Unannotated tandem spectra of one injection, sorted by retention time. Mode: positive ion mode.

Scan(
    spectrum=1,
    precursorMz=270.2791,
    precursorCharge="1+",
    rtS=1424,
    peak_list={71.0531: 7, 100.0334: 1, 107.1030: 2, 110.1068: 1, 124.1001: 1, 129.0255: 4, 138.0861: 2, 139.1733: 2, 149.1858: 3, 153.9695: 3, 158.1865: 38, 159.0106: 2, 164.1251: 3, 172.1203: 3, 195.2161: 3, 197.1013: 2, 203.0309: 2, 206.9701: 3, 210.2597: 3, 211.2327: 6, 212.2474: 3, 219.1873: 2, 226.1711: 5, 228.1794: 17, 229.0667: 2, 252.2987: 28, 253.2284: 18, 270.2818: 100}
)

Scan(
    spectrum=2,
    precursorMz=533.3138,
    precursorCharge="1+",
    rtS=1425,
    peak_list={253.2341: 10, 339.2046: 15, 375.3981: 8, 379.3587: 6, 391.0742: 13, 393.7678: 7, 399.1971: 7, 413.4752: 18, 415.2410: 8, 419.4324: 17, 420.4810: 22, 421.4291: 14, 432.4264: 6, 433.3654: 7, 448.0043: 7, 459.3992: 20, 460.6624: 9, 470.8549: 9, 473.4117: 31, 475.4872: 19, 488.5291: 21, 491.4710: 14, 497.4669: 11, 498.6696: 8, 505.5214: 7, 515.5012: 100, 516.3999: 13, 525.1942: 33}
)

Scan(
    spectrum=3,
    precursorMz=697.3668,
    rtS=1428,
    peak_list={283.2570: 7, 305.3483: 5, 311.2129: 4, 323.3627: 12, 369.3484: 4, 371.2260: 4, 401.1301: 3, 449.4083: 3, 493.2265: 3, 501.4510: 4, 515.5760: 4, 552.5704: 4, 577.8530: 4, 585.6346: 3, 598.5655: 3, 599.6779: 8, 610.4442: 39, 611.3224: 13, 612.3340: 5, 613.2013: 8, 635.4777: 6, 637.3975: 100, 638.3525: 11, 639.3906: 9, 678.8773: 3, 679.7028: 8, 680.3527: 9, 688.7016: 6}
)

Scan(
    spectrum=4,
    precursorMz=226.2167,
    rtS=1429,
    peak_list={94.0745: 4, 96.0822: 4, 100.0359: 6, 105.1154: 6, 113.0096: 2, 123.0203: 5, 124.0157: 5, 126.0664: 6, 127.1247: 4, 136.0253: 8, 137.1772: 3, 141.0492: 33, 152.1737: 7, 166.0641: 50, 167.0972: 36, 168.0759: 2, 169.0687: 2, 170.1498: 19, 171.0205: 4, 179.0965: 5, 180.1719: 2, 182.0279: 21, 190.0919: 10, 194.1524: 4, 198.2541: 7, 208.1384: 100, 209.1151: 44, 210.0769: 3}
)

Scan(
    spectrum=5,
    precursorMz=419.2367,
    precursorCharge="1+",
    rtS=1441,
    peak_list={115.0274: 1, 116.9788: 35, 121.0835: 1, 167.0567: 2, 181.0142: 2, 193.0395: 19, 219.0447: 9, 221.0906: 45, 275.0433: 1, 296.1069: 2, 297.1454: 100, 323.2198: 2, 341.2916: 2, 345.3076: 1, 363.2894: 3, 374.3195: 2, 401.2820: 10}
)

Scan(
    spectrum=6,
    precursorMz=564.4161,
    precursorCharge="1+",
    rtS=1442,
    peak_list={424.4519: 2, 462.4268: 1, 480.4309: 100, 481.4256: 19, 504.3984: 1, 508.5196: 42, 509.4359: 7, 546.5004: 5, 547.4821: 5}
)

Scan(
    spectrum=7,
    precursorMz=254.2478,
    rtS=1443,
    peak_list={55.0426: 3, 83.1088: 6, 86.0406: 32, 96.1147: 3, 97.1030: 4, 100.1117: 26, 109.0802: 4, 124.1013: 3, 128.8979: 6, 135.1545: 4, 135.9905: 3, 138.1685: 4, 156.1413: 6, 162.2098: 3, 168.0493: 9, 169.0848: 12, 172.1659: 4, 180.2106: 4, 183.1046: 7, 194.0944: 23, 195.1099: 24, 195.9912: 5, 213.1269: 17, 219.1317: 24, 226.9847: 3, 235.0597: 3, 236.0986: 100, 237.1763: 43}
)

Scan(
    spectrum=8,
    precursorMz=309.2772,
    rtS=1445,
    peak_list={85.1112: 4, 109.0369: 6, 111.0924: 4, 123.1314: 8, 125.0038: 8, 137.0648: 8, 141.0614: 5, 151.1431: 11, 155.0807: 7, 165.1413: 17, 169.1296: 9, 179.1741: 7, 183.1511: 5, 191.1489: 3, 193.2337: 10, 197.1201: 4, 205.1430: 8, 221.1987: 4, 225.0842: 9, 231.2137: 8, 233.2748: 14, 235.2909: 4, 249.3070: 7, 251.2792: 4, 253.2316: 9, 265.1357: 4, 277.2917: 4, 291.3021: 100}
)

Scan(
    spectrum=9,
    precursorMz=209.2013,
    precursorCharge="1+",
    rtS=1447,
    peak_list={57.0433: 3, 107.0804: 3, 111.0738: 6, 111.9520: 1, 120.9340: 3, 125.1001: 3, 135.0785: 8, 137.0730: 4, 139.1215: 6, 151.1486: 15, 153.1402: 8, 163.0785: 4, 165.1744: 2, 166.0893: 5, 167.0981: 7, 168.1365: 11, 173.1719: 2, 182.1278: 4, 191.1017: 100, 192.1865: 3}
)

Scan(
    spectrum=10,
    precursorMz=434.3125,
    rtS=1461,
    peak_list={124.9421: 16, 149.0921: 23, 166.0780: 12, 192.0419: 15, 234.1802: 14, 276.2704: 12, 291.2263: 18, 304.2502: 17, 322.1178: 17, 323.0384: 99, 324.1458: 20, 325.0131: 15, 349.0476: 26, 350.2662: 18, 371.2047: 17, 375.2452: 14, 376.3551: 73, 377.3605: 29, 378.3404: 45, 379.3069: 21, 389.2014: 30, 394.9226: 18, 398.3779: 23, 399.3051: 38, 406.4896: 14, 416.4417: 100, 417.4121: 88, 428.3600: 13}
)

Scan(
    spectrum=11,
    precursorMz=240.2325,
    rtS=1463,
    peak_list={121.0946: 7, 123.0361: 19, 133.0760: 10, 134.0916: 11, 136.0483: 14, 141.1162: 20, 151.0183: 11, 154.1172: 20, 155.1371: 13, 157.0186: 6, 165.9929: 6, 168.1560: 16, 169.1585: 6, 170.0864: 10, 180.2287: 37, 181.1385: 77, 182.2136: 14, 183.1122: 22, 187.0521: 25, 194.1401: 14, 195.1721: 39, 198.1343: 32, 199.0181: 16, 207.1799: 13, 208.1196: 10, 222.1344: 100, 223.1057: 71, 227.9285: 10}
)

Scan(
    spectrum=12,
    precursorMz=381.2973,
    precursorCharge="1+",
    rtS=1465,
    peak_list={112.9496: 13, 126.9732: 18, 139.0465: 7, 151.0435: 5, 164.9921: 3, 169.0607: 3, 197.1672: 2, 221.0040: 3, 223.2086: 3, 227.1270: 2, 233.2252: 3, 247.2835: 3, 259.2622: 3, 269.2594: 3, 271.2707: 5, 277.2573: 20, 281.1866: 3, 289.2470: 8, 291.3590: 6, 307.3065: 3, 319.3559: 4, 321.2971: 9, 323.3296: 9, 325.2614: 3, 336.3011: 3, 345.3338: 7, 350.4000: 4, 363.3364: 100}
)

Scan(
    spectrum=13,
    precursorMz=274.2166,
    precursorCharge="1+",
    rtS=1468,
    peak_list={128.9154: 4, 150.1338: 15, 160.0244: 8, 188.2355: 3, 189.1294: 10, 197.1764: 5, 211.1731: 5, 215.0812: 7, 216.0898: 8, 217.1128: 19, 219.1797: 7, 229.2596: 16, 232.1237: 16, 239.2530: 6, 246.1540: 4, 256.1223: 13, 257.1797: 100}
)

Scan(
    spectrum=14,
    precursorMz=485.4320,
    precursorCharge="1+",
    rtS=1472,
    peak_list={191.1122: 9, 303.8023: 9, 313.2754: 13, 325.3504: 20, 359.3208: 13, 366.3647: 10, 383.3674: 20, 384.2643: 15, 385.4079: 9, 397.4025: 10, 400.3452: 24, 401.2522: 15, 403.0226: 18, 422.3024: 16, 425.3306: 11, 427.4077: 62, 428.3726: 18, 429.3238: 31, 430.4745: 13, 439.4091: 27, 440.4740: 34, 441.4273: 25, 443.4765: 13, 461.8297: 13, 467.3538: 100, 468.4819: 85, 469.3219: 9, 476.9576: 17}
)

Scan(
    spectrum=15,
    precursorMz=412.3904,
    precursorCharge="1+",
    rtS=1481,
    peak_list={148.1696: 4, 167.0903: 4, 193.1089: 4, 207.2130: 3, 231.1162: 3, 255.2177: 5, 269.2631: 6, 287.2001: 9, 291.1993: 5, 299.2439: 4, 301.3203: 5, 311.2789: 5, 329.0300: 4, 335.2755: 11, 339.2807: 4, 352.4193: 10, 353.3732: 100, 354.3261: 9, 355.4263: 12, 357.3847: 19, 367.2094: 20, 371.2918: 6, 377.3768: 7, 378.3997: 3, 381.3917: 4, 385.4094: 5, 395.4109: 48, 396.3277: 18}
)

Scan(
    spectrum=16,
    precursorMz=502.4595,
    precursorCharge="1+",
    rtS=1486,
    peak_list={140.0455: 6, 251.2469: 4, 277.1587: 1, 363.3564: 38, 364.3905: 2, 389.3891: 7, 390.3812: 100, 391.3792: 5, 484.4690: 2, 485.4688: 3}
)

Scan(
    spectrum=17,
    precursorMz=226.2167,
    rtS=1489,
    peak_list={69.9673: 4, 72.0672: 4, 84.9780: 7, 86.0894: 43, 87.1064: 1, 100.0938: 22, 121.1073: 6, 128.9611: 2, 136.1636: 3, 140.1453: 3, 141.1426: 16, 149.1024: 8, 150.1435: 7, 153.0912: 2, 154.2007: 11, 156.1837: 2, 157.1971: 7, 166.1331: 35, 167.1918: 15, 168.2066: 14, 184.1582: 22, 185.1039: 4, 192.2289: 9, 192.8569: 4, 198.2533: 4, 208.1904: 100, 209.2009: 31}
)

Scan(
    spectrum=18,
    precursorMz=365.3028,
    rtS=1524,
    peak_list={97.0153: 47, 111.0719: 15, 121.0888: 15, 123.1183: 43, 129.1720: 14, 137.0887: 24, 151.1737: 15, 165.2150: 18, 166.8550: 10, 177.2100: 14, 178.9342: 16, 193.1859: 11, 197.2242: 18, 203.1589: 19, 205.2279: 18, 207.2162: 32, 239.2476: 22, 243.2383: 22, 251.2974: 11, 258.2556: 23, 275.2458: 11, 291.3228: 10, 293.6994: 12, 295.2977: 11, 305.3320: 56, 307.3690: 61, 320.3736: 16, 348.3563: 100}
)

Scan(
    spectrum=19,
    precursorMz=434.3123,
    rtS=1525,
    peak_list={131.0149: 21, 132.0822: 28, 162.0321: 17, 178.0710: 43, 179.0760: 12, 235.1586: 88, 236.0912: 100, 236.7443: 10, 250.2010: 10, 295.1223: 10, 314.2095: 20, 320.9797: 39, 322.1315: 13, 323.0046: 23, 325.0600: 18, 347.0976: 10, 360.2944: 13, 371.3490: 10, 374.4114: 29, 376.4096: 26, 377.4276: 13, 389.2279: 46, 399.2876: 51, 402.4370: 9, 415.3317: 11, 416.3671: 99, 417.4152: 66, 418.7251: 15}
)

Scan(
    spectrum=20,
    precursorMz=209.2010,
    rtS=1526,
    peak_list={88.1199: 2, 109.1325: 4, 121.1288: 2, 122.0817: 1, 122.9296: 2, 135.1689: 2, 137.1432: 2, 139.0935: 7, 149.0630: 11, 151.1405: 2, 163.1805: 16, 165.1325: 10, 167.1165: 17, 168.1124: 12, 168.8535: 4, 177.1777: 4, 182.1817: 29, 191.2239: 100, 193.1342: 3}
)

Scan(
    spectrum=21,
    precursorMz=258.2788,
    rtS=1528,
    peak_list={89.0189: 11, 94.0648: 4, 104.0424: 10, 112.1401: 7, 118.0804: 5, 123.8660: 5, 132.1649: 7, 149.0857: 11, 153.1114: 7, 175.2028: 9, 178.1375: 9, 180.9947: 3, 191.1934: 9, 195.1791: 4, 198.1203: 6, 199.2036: 8, 202.2599: 12, 214.0887: 6, 215.1380: 20, 216.1651: 14, 217.0895: 18, 226.2345: 17, 228.7567: 14, 231.2373: 9, 238.2879: 14, 240.2866: 100, 241.1921: 53, 249.2326: 11}
)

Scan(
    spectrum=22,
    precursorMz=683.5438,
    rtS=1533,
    peak_list={301.2882: 21, 315.2674: 8, 341.0676: 41, 355.2148: 19, 389.3369: 9, 405.2793: 9, 415.3042: 13, 427.3349: 32, 429.2342: 100, 435.5236: 9, 498.7897: 15, 502.6123: 11, 563.8196: 9, 567.6378: 15, 596.5034: 14, 599.4391: 7, 607.6190: 23, 609.5815: 16, 623.5345: 22, 625.3877: 31, 627.5428: 11, 638.5464: 14, 640.9548: 19, 647.4939: 95, 648.5566: 27, 665.5756: 67, 666.4430: 24, 674.5361: 17}
)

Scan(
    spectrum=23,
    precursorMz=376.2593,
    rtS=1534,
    peak_list={95.1153: 7, 111.0810: 7, 136.9673: 9, 141.0813: 8, 151.1242: 5, 163.1354: 5, 177.0582: 12, 200.2548: 5, 221.2107: 5, 259.3191: 10, 264.9474: 7, 271.1060: 5, 278.2127: 9, 280.2985: 5, 292.2496: 19, 293.3609: 30, 294.3035: 15, 301.3098: 15, 302.2476: 100, 304.2101: 8, 313.2269: 9, 317.1360: 11, 318.2163: 7, 320.3460: 8, 321.2530: 11, 332.3812: 7, 334.1466: 15, 359.2262: 31}
)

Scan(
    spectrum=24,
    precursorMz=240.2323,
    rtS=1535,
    peak_list={69.0675: 5, 86.1091: 33, 87.0358: 4, 95.1284: 7, 96.0424: 7, 97.1268: 12, 111.0746: 4, 123.1361: 10, 124.0365: 6, 125.0812: 9, 138.0929: 7, 150.1181: 6, 152.1745: 8, 155.0123: 23, 158.1786: 5, 164.0846: 23, 180.1300: 24, 181.1851: 51, 182.2213: 19, 194.1879: 18, 195.2025: 33, 204.2069: 14, 207.2384: 22, 213.1923: 11, 222.2623: 100, 223.2280: 38, 224.2632: 6, 234.2551: 7}
)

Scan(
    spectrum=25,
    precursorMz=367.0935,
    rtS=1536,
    peak_list={97.0258: 34, 109.1013: 13, 117.1533: 7, 123.1192: 11, 170.0574: 6, 172.1514: 7, 176.7866: 8, 190.9706: 9, 194.9062: 7, 255.1364: 12, 274.8748: 8, 279.2589: 7, 311.2165: 100, 313.9178: 7, 339.7686: 7, 349.3066: 11}
)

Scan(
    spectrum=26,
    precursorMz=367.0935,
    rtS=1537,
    peak_list={97.1311: 4, 109.1039: 4, 125.1093: 3, 139.0494: 2, 151.1257: 5, 163.0420: 3, 165.1161: 3, 189.1645: 3, 193.1750: 4, 195.1805: 2, 221.0108: 3, 237.1367: 3, 245.0206: 6, 255.2094: 5, 279.3170: 2, 283.1806: 3, 293.2590: 6, 299.3195: 2, 307.2510: 6, 309.0029: 64, 310.1589: 7, 311.2294: 100, 331.3940: 5, 339.2504: 3, 340.1623: 21, 348.3875: 4, 349.3341: 68, 350.3511: 4}
)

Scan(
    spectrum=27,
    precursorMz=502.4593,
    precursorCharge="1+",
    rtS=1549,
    peak_list={123.0587: 1, 140.0359: 8, 195.1653: 1, 251.2087: 3, 277.3184: 1, 291.3595: 1, 363.3865: 43, 377.3123: 2, 383.3709: 2, 389.4190: 10, 390.3753: 100, 391.4605: 5, 421.4672: 1, 439.3225: 4, 443.5043: 1, 446.5174: 1, 457.4514: 5, 458.3393: 1, 466.1808: 1, 467.4359: 1, 484.5846: 10, 485.4566: 10}
)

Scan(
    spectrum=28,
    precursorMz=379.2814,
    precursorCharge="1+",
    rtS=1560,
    peak_list={88.1156: 2, 123.0967: 4, 151.0657: 3, 153.0203: 6, 179.1881: 3, 195.1840: 2, 219.2124: 2, 233.2569: 3, 235.2859: 3, 251.2055: 3, 253.1917: 3, 263.2810: 4, 265.2595: 3, 267.2248: 7, 277.3368: 3, 291.3603: 3, 305.3316: 6, 317.3293: 3, 319.2967: 17, 320.2845: 6, 321.2538: 2, 323.2862: 25, 334.3864: 100, 335.2676: 7, 337.3482: 3, 343.4138: 6, 361.3688: 94, 362.3878: 10}
)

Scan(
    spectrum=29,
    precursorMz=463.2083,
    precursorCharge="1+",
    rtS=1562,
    peak_list={104.0572: 3, 123.1164: 6, 144.9273: 6, 145.1324: 3, 184.8890: 25, 207.9740: 4, 208.9837: 4, 223.9782: 23, 224.9789: 100, 302.7955: 3, 337.2190: 3, 410.2248: 3, 427.5060: 3, 442.6934: 3, 459.1824: 4, 460.1894: 4, 461.1927: 18, 463.2134: 50}
)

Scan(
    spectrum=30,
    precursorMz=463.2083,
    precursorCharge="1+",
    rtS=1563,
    peak_list={151.0492: 5, 185.0212: 5, 191.1782: 7, 193.1467: 6, 195.2393: 5, 207.1455: 5, 245.2852: 5, 247.2336: 5, 295.9799: 4, 301.3096: 6, 303.2924: 5, 307.2768: 7, 341.1813: 10, 375.4107: 9, 390.2134: 5, 391.3936: 8, 400.4016: 9, 403.4818: 23, 404.4485: 14, 405.3577: 28, 407.2809: 18, 427.4281: 8, 431.3764: 6, 435.5106: 6, 444.3984: 5, 445.4645: 100, 446.3416: 44, 461.3795: 6}
)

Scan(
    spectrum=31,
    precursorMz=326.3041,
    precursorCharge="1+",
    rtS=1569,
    peak_list={90.0834: 8, 95.0851: 73, 97.1007: 40, 109.1009: 85, 111.1163: 23, 123.1167: 47, 137.1323: 12, 164.9202: 18, 169.8033: 7, 222.8775: 7, 224.9799: 16, 249.2590: 11, 266.0058: 16, 266.9891: 33, 267.2678: 100, 298.3109: 49, 308.2940: 25}
)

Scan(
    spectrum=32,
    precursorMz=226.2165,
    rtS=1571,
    peak_list={72.0631: 6, 84.0992: 4, 102.0860: 3, 111.9418: 4, 113.1240: 2, 123.1159: 6, 125.1051: 4, 126.0443: 1, 129.0358: 8, 138.1761: 3, 141.1096: 12, 150.1551: 10, 152.1407: 2, 164.1200: 8, 166.0515: 46, 167.1172: 62, 169.1244: 9, 180.2167: 7, 184.2313: 13, 185.0594: 9, 191.2257: 5, 193.2024: 7, 194.1776: 13, 198.0876: 7, 207.0817: 4, 208.2598: 100}
)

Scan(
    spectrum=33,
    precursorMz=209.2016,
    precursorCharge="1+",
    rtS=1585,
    peak_list={56.0462: 1, 78.0708: 2, 95.0459: 2, 100.1167: 7, 111.0485: 5, 112.9962: 9, 117.0388: 3, 121.0896: 4, 135.0628: 9, 138.0953: 4, 145.0296: 3, 149.1789: 19, 150.0301: 12, 151.0274: 15, 153.0845: 3, 161.1541: 1, 165.0741: 11, 166.9934: 12, 168.0206: 4, 173.1865: 12, 179.0878: 3, 182.2070: 18, 183.0444: 3, 191.1543: 100}
)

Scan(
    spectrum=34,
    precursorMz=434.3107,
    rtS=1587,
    peak_list={123.1118: 10, 166.0485: 8, 181.1316: 8, 213.0298: 8, 215.1829: 9, 264.3207: 8, 292.2008: 12, 299.1952: 8, 302.3169: 9, 304.1380: 10, 308.2617: 15, 317.3766: 13, 321.0655: 18, 323.0036: 74, 325.0041: 41, 350.3184: 12, 352.3907: 10, 360.4131: 9, 373.0974: 10, 375.4632: 12, 376.3203: 34, 377.3863: 17, 378.3618: 27, 392.9482: 13, 399.4024: 17, 406.4568: 12, 416.4195: 100, 417.3671: 47}
)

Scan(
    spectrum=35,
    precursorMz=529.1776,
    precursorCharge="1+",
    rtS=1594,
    peak_list={155.2030: 8, 161.0414: 5, 223.2557: 5, 255.2281: 5, 260.2794: 6, 339.2659: 6, 340.1794: 5, 342.1649: 7, 355.2662: 5, 357.2399: 6, 393.2784: 11, 410.4038: 5, 413.4786: 10, 444.2870: 7, 445.8586: 9, 465.2414: 22, 467.4182: 5, 469.3712: 26, 473.2898: 17, 483.0795: 7, 487.5133: 18, 497.4602: 6, 502.3516: 5, 506.1281: 5, 509.7469: 5, 511.4265: 54, 512.2429: 100, 520.5461: 5}
)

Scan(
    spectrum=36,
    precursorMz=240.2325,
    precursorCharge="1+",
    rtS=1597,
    peak_list={95.1271: 16, 96.9898: 11, 100.0636: 31, 125.9729: 8, 141.0113: 5, 150.0972: 10, 152.1299: 4, 152.8563: 12, 154.1093: 12, 164.1637: 6, 166.1265: 26, 167.2093: 17, 170.1865: 22, 178.9707: 7, 180.1929: 69, 181.1328: 71, 181.9437: 9, 184.1494: 13, 194.2236: 25, 195.1534: 44, 198.2032: 29, 199.1498: 10, 204.1201: 9, 205.0723: 20, 222.1847: 100, 223.2169: 53, 224.1308: 12, 225.1443: 6}
)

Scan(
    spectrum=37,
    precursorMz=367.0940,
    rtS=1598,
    peak_list={81.0988: 6, 95.1130: 10, 109.0588: 16, 111.1241: 12, 123.0472: 61, 125.1362: 6, 137.0784: 18, 139.0150: 6, 151.1242: 15, 163.1382: 10, 165.1495: 9, 179.1917: 7, 181.2064: 6, 191.2240: 7, 207.2339: 8, 223.1836: 6, 233.2830: 6, 235.2642: 8, 255.2111: 6, 289.3302: 6, 293.3622: 10, 307.3168: 16, 309.0374: 100, 311.1655: 29, 331.4077: 26, 339.9948: 37, 348.4196: 20, 349.3754: 90}
)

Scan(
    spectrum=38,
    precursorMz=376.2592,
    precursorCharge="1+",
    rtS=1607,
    peak_list={84.9644: 4, 95.0798: 4, 109.1137: 5, 111.1515: 5, 123.0292: 8, 137.0365: 5, 140.0212: 5, 149.0423: 6, 155.1097: 6, 173.1091: 7, 177.1842: 4, 235.1665: 7, 249.2929: 5, 250.2572: 6, 254.2461: 6, 260.2966: 5, 262.2886: 4, 263.2537: 5, 288.1621: 8, 292.1729: 12, 293.2205: 8, 302.3162: 9, 303.2944: 7, 306.3277: 4, 333.1466: 5, 335.2998: 7, 358.3817: 100, 359.3028: 32}
)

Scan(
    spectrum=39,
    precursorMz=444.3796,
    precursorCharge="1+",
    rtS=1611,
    peak_list={151.0848: 10, 184.1659: 11, 244.1653: 12, 281.2987: 12, 285.3189: 15, 309.2500: 11, 323.3286: 12, 324.3297: 15, 325.3235: 64, 340.3025: 10, 345.2736: 11, 348.3951: 14, 353.3461: 9, 359.1668: 13, 362.8940: 13, 368.3408: 10, 372.3868: 21, 373.0756: 11, 384.3210: 24, 385.1440: 10, 389.2628: 24, 398.4206: 18, 399.3541: 36, 401.3348: 10, 426.3932: 100, 427.2357: 76, 429.1537: 11, 435.2630: 11}
)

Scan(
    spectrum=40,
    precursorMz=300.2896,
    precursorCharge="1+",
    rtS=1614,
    peak_list={72.0627: 5, 137.1181: 4, 151.1421: 3, 155.9394: 3, 170.1164: 3, 184.0044: 3, 188.2142: 6, 198.2487: 3, 212.2567: 4, 217.1661: 2, 225.1584: 2, 228.2632: 2, 237.2832: 2, 238.2607: 4, 239.1524: 2, 240.1986: 4, 241.1810: 3, 243.1588: 3, 244.2404: 2, 253.1464: 3, 255.2764: 7, 257.2353: 2, 258.3008: 3, 258.9484: 3, 265.3003: 9, 282.3000: 82, 283.1910: 32, 300.2918: 100}
)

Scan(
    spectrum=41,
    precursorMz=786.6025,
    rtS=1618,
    peak_list={184.0314: 100, 185.1052: 2, 427.3849: 1, 460.4487: 1, 476.4170: 6, 520.5033: 1, 522.4159: 1, 545.4910: 1, 562.4825: 31, 579.6653: 1, 580.6961: 1, 601.6505: 6, 643.3655: 1, 674.6599: 81, 675.6230: 5, 692.6148: 1, 700.9098: 3, 723.4056: 2, 724.2971: 1, 726.6772: 2, 727.6093: 7, 728.6584: 2, 743.0519: 2, 751.3395: 1, 756.4204: 3, 768.7883: 3, 769.9293: 2, 772.8118: 1}
)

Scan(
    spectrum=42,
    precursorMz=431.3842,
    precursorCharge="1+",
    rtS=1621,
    peak_list={81.0904: 2, 95.0661: 4, 107.0253: 3, 109.0258: 2, 130.9957: 5, 147.0542: 4, 149.0753: 6, 163.0888: 11, 173.0961: 32, 175.1569: 1, 181.2161: 3, 191.1450: 9, 193.2175: 2, 198.1658: 5, 208.1036: 4, 209.1480: 13, 226.1801: 9, 227.2375: 4, 228.2037: 21, 229.1222: 1, 242.7919: 2, 244.1269: 100, 245.0764: 2, 272.2992: 3, 320.9715: 2, 385.7853: 1, 386.4357: 3, 413.3214: 3}
)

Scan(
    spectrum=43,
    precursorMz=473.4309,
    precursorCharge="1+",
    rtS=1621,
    peak_list={109.1006: 21, 123.0414: 16, 123.0813: 24, 128.9537: 100, 149.9999: 15, 254.2819: 13, 255.1808: 14, 413.3618: 16, 415.3431: 20, 417.2198: 27, 417.2535: 21}
)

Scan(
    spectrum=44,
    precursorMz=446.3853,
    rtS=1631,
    peak_list={151.0571: 8, 163.1479: 7, 249.1861: 9, 255.2674: 9, 256.1987: 8, 281.2010: 10, 307.2975: 7, 308.3115: 9, 309.1124: 7, 325.2850: 7, 326.2913: 11, 333.3300: 9, 355.3642: 10, 361.3600: 17, 373.3643: 9, 386.2698: 11, 387.3078: 12, 389.3570: 21, 391.3084: 15, 400.4655: 9, 401.3944: 16, 410.3419: 11, 411.3600: 8, 428.3256: 88, 429.2859: 65, 430.1305: 100, 431.2824: 6, 437.9713: 20}
)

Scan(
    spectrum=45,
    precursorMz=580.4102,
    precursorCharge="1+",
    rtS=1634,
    peak_list={195.0061: 1, 478.5297: 2, 495.0985: 2, 496.4441: 100, 497.4531: 15, 521.4954: 1, 524.4874: 11, 525.4240: 3, 562.4816: 10, 563.5779: 3, 571.6210: 1}
)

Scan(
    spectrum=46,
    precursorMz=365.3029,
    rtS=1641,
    peak_list={99.0335: 4, 108.9787: 9, 123.0613: 19, 137.0878: 7, 149.0617: 4, 151.1408: 9, 165.1324: 8, 177.1608: 5, 179.0715: 7, 191.1181: 5, 193.1264: 5, 205.1710: 7, 209.1617: 3, 211.2182: 3, 219.2749: 4, 223.1969: 4, 233.2081: 6, 247.0848: 5, 263.2486: 5, 277.1673: 3, 281.1525: 5, 305.2770: 6, 307.3842: 21, 309.3246: 6, 319.3348: 4, 329.3401: 14, 335.3308: 3, 347.3495: 100}
)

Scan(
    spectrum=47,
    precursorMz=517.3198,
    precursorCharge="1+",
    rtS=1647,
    peak_list={117.1158: 7, 197.0869: 6, 203.1752: 5, 204.1057: 5, 251.1446: 16, 295.0574: 9, 297.2214: 6, 321.2118: 49, 323.1582: 78, 333.3067: 8, 377.2336: 21, 391.1892: 6, 395.4455: 13, 397.2688: 8, 433.4538: 10, 439.4756: 6, 447.3545: 9, 457.3186: 17, 459.6622: 7, 461.3926: 18, 464.3067: 5, 471.4967: 18, 473.4654: 8, 481.5302: 19, 483.3691: 9, 490.8920: 7, 499.5557: 100, 500.5464: 21}
)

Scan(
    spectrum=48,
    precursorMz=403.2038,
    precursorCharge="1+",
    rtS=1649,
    peak_list={137.1022: 1, 149.1917: 1, 163.1507: 1, 165.0927: 2, 217.2713: 1, 277.2591: 2, 283.3444: 8, 291.1901: 5, 328.6787: 1, 329.2993: 10, 343.3776: 2, 347.1982: 100, 348.2798: 6, 359.0814: 2, 361.3675: 3, 367.4292: 2, 384.7084: 2, 386.2963: 1}
)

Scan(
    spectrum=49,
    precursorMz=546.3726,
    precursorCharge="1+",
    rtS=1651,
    peak_list={126.0950: 4, 173.1422: 3, 209.0991: 4, 253.0299: 5, 259.2776: 3, 278.1356: 5, 320.2783: 4, 351.1531: 6, 392.3861: 4, 406.3444: 8, 407.3749: 3, 439.4416: 3, 444.3623: 4, 459.4427: 6, 461.1058: 3, 470.4237: 10, 472.5551: 9, 487.3552: 92, 488.4657: 9, 495.8785: 3, 501.4811: 7, 502.3337: 4, 505.1485: 3, 510.6174: 7, 520.0271: 3, 528.6306: 40, 529.5291: 100, 536.9165: 5}
)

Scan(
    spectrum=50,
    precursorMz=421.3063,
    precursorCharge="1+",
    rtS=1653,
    peak_list={123.1101: 2, 179.0065: 2, 189.1445: 1, 193.0448: 6, 209.2193: 1, 239.2362: 1, 240.2667: 1, 263.2581: 2, 279.2672: 1, 289.8847: 1, 293.3336: 1, 295.2273: 2, 299.2462: 1, 331.3900: 2, 347.2552: 2, 358.3669: 2, 359.4372: 2, 361.3491: 8, 363.2192: 4, 365.2715: 2, 375.2488: 4, 376.2667: 100, 377.3074: 1, 379.4464: 2, 385.3733: 7, 389.3831: 2, 403.3581: 57, 404.3008: 5}
)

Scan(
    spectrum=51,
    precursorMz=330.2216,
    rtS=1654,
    peak_list={95.0237: 25, 96.0993: 22, 98.9844: 39, 101.9014: 23, 108.9194: 21, 128.9534: 69, 130.0857: 31, 148.0959: 33, 184.8862: 26, 204.8320: 26, 221.2725: 22, 265.7876: 26, 270.2425: 100}
)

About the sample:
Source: Homo sapiens
Acquired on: LTQ Orbitrap Velos
Study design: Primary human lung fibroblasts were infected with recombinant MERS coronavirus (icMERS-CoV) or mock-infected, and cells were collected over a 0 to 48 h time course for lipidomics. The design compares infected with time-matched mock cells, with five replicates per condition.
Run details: method: lipidomics LC-MS/MS, positive mode, HSS T3, LTQ Orbitrap Velos; treatment: mock infection (no virus); time: 0 h; material: primary lung fibroblasts
Title: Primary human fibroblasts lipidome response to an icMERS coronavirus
